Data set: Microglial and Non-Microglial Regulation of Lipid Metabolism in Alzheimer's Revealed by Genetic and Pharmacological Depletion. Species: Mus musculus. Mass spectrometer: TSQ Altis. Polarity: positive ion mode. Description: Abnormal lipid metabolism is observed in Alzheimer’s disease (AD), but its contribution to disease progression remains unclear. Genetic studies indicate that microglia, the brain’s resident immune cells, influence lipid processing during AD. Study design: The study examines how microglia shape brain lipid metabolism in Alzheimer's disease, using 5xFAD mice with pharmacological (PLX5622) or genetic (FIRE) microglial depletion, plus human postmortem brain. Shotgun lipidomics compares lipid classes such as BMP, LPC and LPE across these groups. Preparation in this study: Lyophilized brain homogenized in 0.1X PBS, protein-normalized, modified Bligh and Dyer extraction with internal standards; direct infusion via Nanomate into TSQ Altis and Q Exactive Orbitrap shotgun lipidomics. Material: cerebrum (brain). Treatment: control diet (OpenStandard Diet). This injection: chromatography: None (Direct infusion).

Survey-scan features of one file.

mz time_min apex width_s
721.0 5.77 2.2e5 6
912.2 5.78 2.3e5 14
730.6 5.80 4.5e5 9
945.9 5.80 3.0e5 46
904.5 5.80 2.7e5 34
908.9 5.80 2.7e5 21
677.1 5.80 2.5e5 6
964.4 5.80 2.0e5 47
609.4 5.81 2.6e5 39
611.0 5.81 2.5e5 4
878.5 5.82 4.7e5 15
857.5 5.82 4.5e5 22
869.4 5.82 3.3e5 14
971.8 5.82 3.2e5 51
921.2 5.82 2.6e5 22
932.9 5.82 2.6e5 14
977.4 5.82 2.6e5 12
952.8 5.82 2.5e5 6
910.7 5.82 2.5e5 11
623.0 5.82 2.5e5 13
982.9 5.82 2.4e5 10
988.5 5.82 1.9e5 5
714.2 5.82 1.4e5 9
965.6 5.84 3.8e5 6
719.2 5.84 3.4e5 6
703.5 5.84 3.2e5 26
962.8 5.84 2.7e5 21
945.2 5.84 2.5e5 14
925.5 5.84 2.5e5 26
924.5 5.84 2.3e5 11
655.1 5.84 1.6e5 6
943.0 5.85 2.8e5 21
921.7 5.85 2.6e5 6
932.0 5.85 2.3e5 22
962.4 5.85 2.1e5 14
904.0 5.85 2.0e5 4
919.9 5.85 2.0e5 16
675.0 5.86 4.4e5 22
748.0 5.86 3.4e5 14
854.1 5.86 3.1e5 15
607.4 5.86 2.5e5 13
955.5 5.86 2.5e5 15
980.3 5.86 2.2e5 8
918.1 5.86 2.1e5 7
620.1 5.86 1.9e5 5
863.0 5.86 1.9e5 15
929.5 5.88 3.0e5 25
941.4 5.88 2.8e5 17
892.1 5.88 2.1e5 9
654.6 5.89 7.3e5 3
873.6 5.89 5.3e5 8
655.5 5.89 5.1e5 12
687.3 5.89 5.1e5 9
605.3 5.89 3.0e5 7
870.9 5.89 2.9e5 6
977.1 5.89 2.5e5 22
999.4 5.91 3.1e5 6
625.5 5.91 2.7e5 11
996.8 5.91 2.7e5 33
862.1 5.91 2.6e5 7
889.4 5.91 2.5e5 8
970.5 5.91 2.2e5 9
867.6 5.92 7.2e5 9
902.6 5.92 2.9e5 47
968.0 5.92 2.6e5 16
876.1 5.92 2.5e5 9
642.1 5.92 2.1e5 13
649.1 5.92 2.0e5 15
707.8 5.92 1.9e5 8
938.8 5.93 2.5e5 40
982.6 5.93 2.4e5 15
988.0 5.93 2.4e5 12
934.6 5.95 3.2e5 19
911.1 5.95 2.3e5 17
894.0 5.95 2.2e5 13
940.2 5.95 1.7e5 9
727.6 5.96 6.5e5 11
945.6 5.96 3.2e5 24
972.8 5.96 2.7e5 22
980.6 5.96 2.4e5 22
640.5 5.96 2.3e5 73
933.7 5.96 2.1e5 24
938.3 5.96 1.9e5 17
964.9 5.97 4.5e5 5
969.9 5.97 3.2e5 47
872.7 5.97 3.2e5 12
963.8 5.97 3.0e5 19
907.7 5.97 2.8e5 52
937.0 5.97 2.8e5 5
928.0 5.97 2.6e5 14
865.2 5.97 2.4e5 6
926.1 5.97 2.3e5 26
982.4 5.97 2.3e5 6
609.0 5.97 2.3e5 12
639.1 5.97 2.1e5 8
638.2 5.97 1.7e5 17
671.7 5.99 3.3e5 9
943.8 5.99 3.1e5 19
988.9 5.99 2.6e5 40
939.2 5.99 2.5e5 14
667.6 5.99 2.5e5 11
989.6 5.99 2.2e5 25
925.6 6.00 4.2e5 10
717.3 6.00 3.3e5 6
957.2 6.00 2.3e5 5
927.0 6.00 2.2e5 17
612.2 6.00 1.7e5 5
747.3 6.01 5.1e5 18
855.9 6.01 4.5e5 9
825.7 6.01 4.5e5 58
871.0 6.01 2.8e5 6
956.2 6.01 2.3e5 8
908.3 6.01 2.1e5 15
962.0 6.03 2.4e5 12
947.7 6.03 2.1e5 3
986.5 6.03 2.0e5 16
996.3 6.03 1.9e5 9
873.0 6.03 1.2e5 5
981.0 6.04 2.4e5 15
676.0 6.04 2.1e5 10
952.7 6.05 2.3e5 37
628.2 6.05 2.2e5 6
668.0 6.05 2.2e5 9
663.9 6.05 2.2e5 7
651.9 6.05 1.7e5 4
921.4 6.07 2.6e5 33
827.2 6.07 2.4e5 6
971.4 6.08 1.5e5 5
869.4 6.09 3.1e5 6
987.6 6.09 2.6e5 20
962.6 6.09 2.5e5 22
890.4 6.09 2.4e5 15
874.7 6.11 5.3e5 6
973.5 6.11 3.1e5 6
974.4 6.11 3.0e5 9
925.3 6.11 2.1e5 6
634.3 6.11 1.9e5 8
673.5 6.12 4.5e5 5
918.9 6.12 2.6e5 5
906.0 6.12 2.2e5 8
684.0 6.12 1.3e5 9
905.7 6.13 6.0e5 10
904.7 6.13 5.1e5 8
747.8 6.13 3.5e5 4
884.0 6.13 3.4e5 6
685.7 6.13 2.9e5 11
728.2 6.13 2.7e5 6
657.2 6.13 2.3e5 4
961.3 6.13 2.1e5 19
623.6 6.15 4.0e5 10
882.4 6.15 2.9e5 26
712.2 6.15 2.3e5 8
958.6 6.15 2.1e5 28
996.5 6.15 2.1e5 10
644.1 6.15 1.9e5 7
984.7 6.16 3.6e5 11
988.4 6.16 2.4e5 9
909.9 6.16 2.1e5 6
888.8 6.17 2.7e5 35
893.5 6.17 2.5e5 15
972.6 6.19 4.7e5 4
947.6 6.19 2.5e5 14
699.2 6.19 2.4e5 8
934.3 6.19 2.2e5 6
902.8 6.20 2.9e5 15
824.1 6.20 2.7e5 9
635.8 6.20 2.2e5 9
929.4 6.20 2.2e5 11
970.2 6.20 2.0e5 10
636.7 6.20 1.4e5 5
912.8 6.21 3.0e5 55
874.3 6.21 2.8e5 12
909.6 6.21 2.4e5 44
981.6 6.21 2.4e5 10
715.6 6.23 5.7e5 47
675.2 6.23 4.8e5 5
749.1 6.23 4.2e5 6
939.9 6.23 3.3e5 17
959.9 6.23 2.8e5 36
953.8 6.23 2.7e5 71
867.0 6.23 2.6e5 10
995.7 6.23 2.3e5 12
640.8 6.23 2.2e5 6
933.8 6.23 2.1e5 14
664.9 6.23 1.9e5 18
614.5 6.24 4.6e5 23
928.5 6.24 3.2e5 7
643.2 6.24 3.1e5 7
931.6 6.24 3.1e5 31
678.4 6.24 2.9e5 49
972.0 6.24 2.6e5 14
865.0 6.24 2.5e5 14
904.3 6.24 2.0e5 10
703.1 6.24 2.0e5 9
725.3 6.25 3.5e5 6
934.8 6.25 2.9e5 16
665.4 6.25 2.4e5 37
955.5 6.25 2.3e5 6
947.8 6.27 4.5e5 21
946.4 6.27 3.8e5 3
881.7 6.27 3.7e5 31
719.2 6.27 3.2e5 10
952.0 6.27 2.7e5 26
988.9 6.27 2.6e5 18
666.2 6.27 2.0e5 12
987.0 6.27 2.0e5 22
905.2 6.27 1.9e5 14
912.1 6.28 3.3e5 9
967.3 6.28 2.6e5 10
663.0 6.28 2.6e5 6
911.1 6.28 2.5e5 6
919.9 6.28 2.4e5 14
721.0 6.28 2.2e5 16
957.0 6.28 2.2e5 18
919.0 6.28 2.0e5 12
939.4 6.29 2.8e5 5
671.8 6.29 2.6e5 10
910.1 6.29 2.4e5 5
896.6 6.31 4.7e5 15
870.6 6.31 3.5e5 38
853.3 6.31 3.1e5 14
883.2 6.31 2.7e5 18
957.8 6.31 2.5e5 26
935.6 6.31 2.5e5 22
976.2 6.31 2.4e5 34
706.3 6.31 2.3e5 19
983.2 6.31 2.1e5 18
876.0 6.31 1.9e5 14
673.2 6.32 5.7e5 51
675.2 6.32 5.3e5 6
613.4 6.32 4.6e5 43
868.7 6.32 2.9e5 25
991.3 6.32 2.3e5 26
954.1 6.32 2.1e5 13
976.8 6.33 2.3e5 14
965.7 6.35 2.3e5 21
664.8 6.35 1.8e5 5
864.6 6.36 8.3e5 7
945.8 6.36 3.1e5 22
904.8 6.36 2.8e5 4
906.4 6.36 2.7e5 16
985.8 6.36 2.7e5 38
684.0 6.36 2.4e5 6
982.4 6.36 2.0e5 21
866.6 6.37 5.1e5 10
898.4 6.37 2.8e5 6
837.6 6.39 8.3e5 6
941.7 6.39 5.2e5 16
676.1 6.39 2.5e5 10
980.3 6.39 2.4e5 18
713.7 6.40 5.8e5 12
993.7 6.40 3.6e5 10
928.9 6.40 2.9e5 26
963.7 6.40 2.4e5 16
621.0 6.40 2.3e5 10
950.3 6.40 1.9e5 12
990.0 6.41 2.7e5 29
981.7 6.41 2.4e5 12
954.6 6.41 2.4e5 8
962.9 6.41 2.3e5 22
962.1 6.41 2.2e5 21
899.6 6.43 6.9e5 61
969.5 6.43 3.3e5 5
878.9 6.43 3.2e5 11
972.8 6.43 3.2e5 33
828.3 6.43 2.9e5 6
860.1 6.43 2.9e5 8
971.5 6.43 2.8e5 22
882.3 6.43 2.7e5 23
926.1 6.43 2.3e5 21
932.8 6.44 3.5e5 17
869.2 6.44 2.8e5 6
637.1 6.44 2.2e5 12
824.4 6.45 2.9e5 6
890.9 6.45 2.1e5 16
678.1 6.45 1.5e5 8
984.6 6.47 4.1e5 9
749.0 6.47 4.0e5 8
986.2 6.47 2.7e5 11
891.8 6.47 2.5e5 6
611.7 6.47 2.1e5 5
882.7 6.48 4.1e5 21
949.7 6.48 2.7e5 36
639.9 6.48 2.3e5 12
938.6 6.48 2.3e5 19
874.2 6.48 2.0e5 5
936.1 6.48 2.0e5 20
960.3 6.48 1.9e5 8
666.1 6.48 1.8e5 9
941.7 6.49 3.0e5 10
866.8 6.49 2.8e5 8
918.7 6.49 2.6e5 24
946.2 6.49 2.5e5 14
949.3 6.49 2.3e5 18
993.0 6.49 2.2e5 10
996.5 6.49 2.2e5 12
853.0 6.49 1.4e5 6
893.3 6.51 3.5e5 6
729.8 6.51 3.2e5 7
727.3 6.51 3.0e5 9
965.4 6.51 2.4e5 18
996.1 6.51 2.3e5 17
903.2 6.51 2.3e5 15
937.4 6.51 2.1e5 10
608.1 6.51 2.0e5 9
643.7 6.52 2.6e5 14
642.1 6.52 2.2e5 10
643.0 6.52 2.0e5 6
948.2 6.52 1.8e5 7
674.4 6.53 6.0e5 24
667.2 6.53 2.3e5 10
649.2 6.55 2.9e5 30
945.2 6.55 2.7e5 6
939.1 6.55 2.2e5 24
957.3 6.55 2.1e5 19
938.3 6.55 1.8e5 18
852.6 6.56 7.8e5 7
851.6 6.56 4.1e5 49
995.1 6.56 2.5e5 6
867.2 6.56 1.6e5 6
871.3 6.57 3.4e5 13
891.3 6.57 2.6e5 40
886.1 6.57 2.4e5 10
978.0 6.57 2.4e5 9
928.0 6.59 3.6e5 17
927.7 6.59 3.0e5 30
686.8 6.59 2.5e5 5
978.7 6.59 2.4e5 24
925.2 6.59 2.4e5 12
969.7 6.60 6.4e5 22
668.1 6.60 2.6e5 6
991.9 6.60 2.4e5 22
943.3 6.60 2.3e5 8
610.1 6.60 2.0e5 8
980.5 6.61 2.0e5 12
941.1 6.63 2.4e5 5
623.0 6.63 1.8e5 4
950.3 6.63 1.7e5 6
932.0 6.64 3.5e5 12
933.4 6.64 3.1e5 10
702.3 6.64 2.6e5 13
956.3 6.64 2.1e5 10
710.7 6.65 4.1e5 6
916.4 6.65 2.6e5 8
984.3 6.65 2.1e5 10
906.9 6.67 2.1e5 9
931.1 6.67 1.9e5 6
864.1 6.67 1.8e5 10
904.2 6.67 1.8e5 12
826.5 6.68 8.3e5 9
921.7 6.68 3.1e5 30
621.2 6.68 2.6e5 8
978.4 6.68 2.4e5 6
663.2 6.68 2.3e5 13
876.1 6.68 2.3e5 19
632.6 6.69 4.8e5 11
955.8 6.69 3.0e5 17
713.3 6.69 2.6e5 7
961.8 6.69 2.4e5 13
905.2 6.69 2.3e5 7
607.6 6.69 2.2e5 12
993.5 6.71 2.2e5 14
685.6 6.72 6.5e5 8
919.6 6.72 3.2e5 17
964.7 6.72 2.5e5 38
639.1 6.72 2.4e5 16
909.4 6.72 2.4e5 20
997.5 6.72 2.3e5 5
992.5 6.72 2.2e5 10
855.9 6.73 4.7e5 15
945.9 6.73 3.3e5 9
860.9 6.73 3.2e5 8
896.9 6.73 3.2e5 10
635.0 6.73 2.8e5 6
995.7 6.73 2.7e5 18
966.3 6.73 2.1e5 6
846.0 6.73 2.1e5 6
701.6 6.75 4.6e5 13
727.4 6.75 3.6e5 12
988.7 6.75 2.4e5 36
963.5 6.75 2.4e5 21
705.9 6.75 2.3e5 9
883.7 6.76 5.2e5 22
863.2 6.76 2.9e5 11
988.0 6.76 2.5e5 10
993.3 6.76 2.5e5 6
684.9 6.76 1.7e5 10
825.4 6.77 3.3e5 10
898.2 6.77 3.3e5 11
641.3 6.77 3.0e5 47
853.8 6.77 2.7e5 4
980.9 6.77 2.3e5 22
717.2 6.79 2.9e5 6
940.3 6.79 2.6e5 10
648.7 6.80 2.7e5 9
977.6 6.80 2.3e5 13
965.9 6.80 1.8e5 6
651.7 6.81 2.5e5 10
984.2 6.81 2.5e5 7
968.2 6.81 2.3e5 10
